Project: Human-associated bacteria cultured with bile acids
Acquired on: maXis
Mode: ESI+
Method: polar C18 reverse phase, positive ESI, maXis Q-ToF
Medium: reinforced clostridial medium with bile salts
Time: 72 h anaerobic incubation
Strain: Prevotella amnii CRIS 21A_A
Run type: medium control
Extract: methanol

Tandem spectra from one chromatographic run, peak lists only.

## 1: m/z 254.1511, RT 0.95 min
| No. | Mass | rel. int. |
| :-: | :-: | :-: |
| 1 | 84.061 | 4 |
| 2 | 98.042 | 11 |
| 3 | 125.054 | 22 |
| 4 | 136.046 | 3 |
| 5 | 166.120 | 6 |
| 6 | 167.104 | 38 |
| 7 | 194.117 | 19 |
| 8 | 195.100 | 100 |
| 9 | 196.104 | 10 |
| 10 | 254.151 | 14 |

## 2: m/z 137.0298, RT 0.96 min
| No. | Mass | rel. int. |
| :-: | :-: | :-: |
| 1 | 82.020 | 12 |
| 2 | 91.035 | 5 |
| 3 | 92.006 | 15 |
| 4 | 94.022 | 15 |
| 5 | 109.033 | 7 |
| 6 | 110.017 | 45 |
| 7 | 111.019 | 3 |
| 8 | 119.018 | 100 |
| 9 | 120.021 | 7 |
| 10 | 137.030 | 75 |

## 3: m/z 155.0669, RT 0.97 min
| No. | Mass | rel. int. |
| :-: | :-: | :-: |
| 1 | 80.029 | 2 |
| 2 | 82.045 | 67 |
| 3 | 83.053 | 2 |
| 4 | 85.021 | 9 |
| 5 | 98.043 | 15 |
| 6 | 99.073 | 14 |
| 7 | 110.042 | 6 |
| 8 | 127.070 | 37 |
| 9 | 128.074 | 4 |
| 10 | 155.067 | 100 |

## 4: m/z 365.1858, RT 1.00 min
| No. | Mass | rel. int. |
| :-: | :-: | :-: |
| 1 | 86.077 | 38 |
| 2 | 110.054 | 67 |
| 3 | 129.086 | 22 |
| 4 | 152.043 | 25 |
| 5 | 164.093 | 49 |
| 6 | 166.047 | 20 |
| 7 | 212.116 | 34 |
| 8 | 230.127 | 100 |
| 9 | 281.142 | 82 |
| 10 | 329.162 | 24 |

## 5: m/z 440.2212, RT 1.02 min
| No. | Mass | rel. int. |
| :-: | :-: | :-: |
| 1 | 84.060 | 18 |
| 2 | 112.070 | 21 |
| 3 | 127.071 | 20 |
| 4 | 129.087 | 19 |
| 5 | 145.082 | 18 |
| 6 | 158.078 | 26 |
| 7 | 175.104 | 27 |
| 8 | 255.134 | 68 |
| 9 | 256.140 | 18 |
| 10 | 440.222 | 100 |

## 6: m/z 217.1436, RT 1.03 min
| No. | Mass | rel. int. |
| :-: | :-: | :-: |
| 1 | 83.043 | 14 |
| 2 | 84.061 | 100 |
| 3 | 85.009 | 16 |
| 4 | 86.078 | 46 |
| 5 | 93.026 | 19 |
| 6 | 110.054 | 62 |
| 7 | 116.054 | 100 |
| 8 | 120.066 | 27 |
| 9 | 129.087 | 39 |
| 10 | 151.035 | 19 |

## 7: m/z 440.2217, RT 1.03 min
| No. | Mass | rel. int. |
| :-: | :-: | :-: |
| 1 | 84.061 | 8 |
| 2 | 112.069 | 8 |
| 3 | 115.069 | 10 |
| 4 | 129.087 | 9 |
| 5 | 140.067 | 13 |
| 6 | 155.067 | 11 |
| 7 | 158.079 | 12 |
| 8 | 175.106 | 16 |
| 9 | 255.135 | 48 |
| 10 | 440.221 | 100 |

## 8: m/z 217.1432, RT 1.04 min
| No. | Mass | rel. int. |
| :-: | :-: | :-: |
| 1 | 84.025 | 13 |
| 2 | 84.060 | 84 |
| 3 | 93.026 | 13 |
| 4 | 110.053 | 87 |
| 5 | 116.053 | 100 |
| 6 | 117.056 | 13 |
| 7 | 118.070 | 14 |
| 8 | 120.064 | 14 |
| 9 | 129.085 | 31 |
| 10 | 171.066 | 13 |

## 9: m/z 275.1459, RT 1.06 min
| No. | Mass | rel. int. |
| :-: | :-: | :-: |
| 1 | 84.061 | 22 |
| 2 | 86.076 | 16 |
| 3 | 91.035 | 17 |
| 4 | 119.032 | 29 |
| 5 | 129.086 | 49 |
| 6 | 136.060 | 100 |
| 7 | 137.063 | 12 |
| 8 | 187.095 | 66 |
| 9 | 230.129 | 12 |
| 10 | 258.146 | 10 |

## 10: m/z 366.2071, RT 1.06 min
| No. | Mass | rel. int. |
| :-: | :-: | :-: |
| 1 | 86.077 | 29 |
| 2 | 110.054 | 100 |
| 3 | 164.093 | 26 |
| 4 | 166.047 | 38 |
| 5 | 223.143 | 16 |
| 6 | 230.127 | 38 |
| 7 | 234.113 | 19 |
| 8 | 235.109 | 21 |
| 9 | 251.142 | 18 |
| 10 | 281.140 | 27 |

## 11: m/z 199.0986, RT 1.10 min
| No. | Mass | rel. int. |
| :-: | :-: | :-: |
| 1 | 84.061 | 6 |
| 2 | 86.077 | 14 |
| 3 | 93.025 | 9 |
| 4 | 110.053 | 100 |
| 5 | 120.065 | 7 |
| 6 | 125.054 | 8 |
| 7 | 153.087 | 28 |
| 8 | 166.046 | 11 |
| 9 | 181.089 | 6 |
| 10 | 199.098 | 5 |

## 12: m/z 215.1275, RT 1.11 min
| No. | Mass | rel. int. |
| :-: | :-: | :-: |
| 1 | 84.061 | 11 |
| 2 | 86.077 | 6 |
| 3 | 110.054 | 20 |
| 4 | 112.071 | 4 |
| 5 | 116.053 | 100 |
| 6 | 117.054 | 4 |
| 7 | 125.054 | 18 |
| 8 | 127.071 | 7 |
| 9 | 195.063 | 4 |
| 10 | 196.068 | 4 |
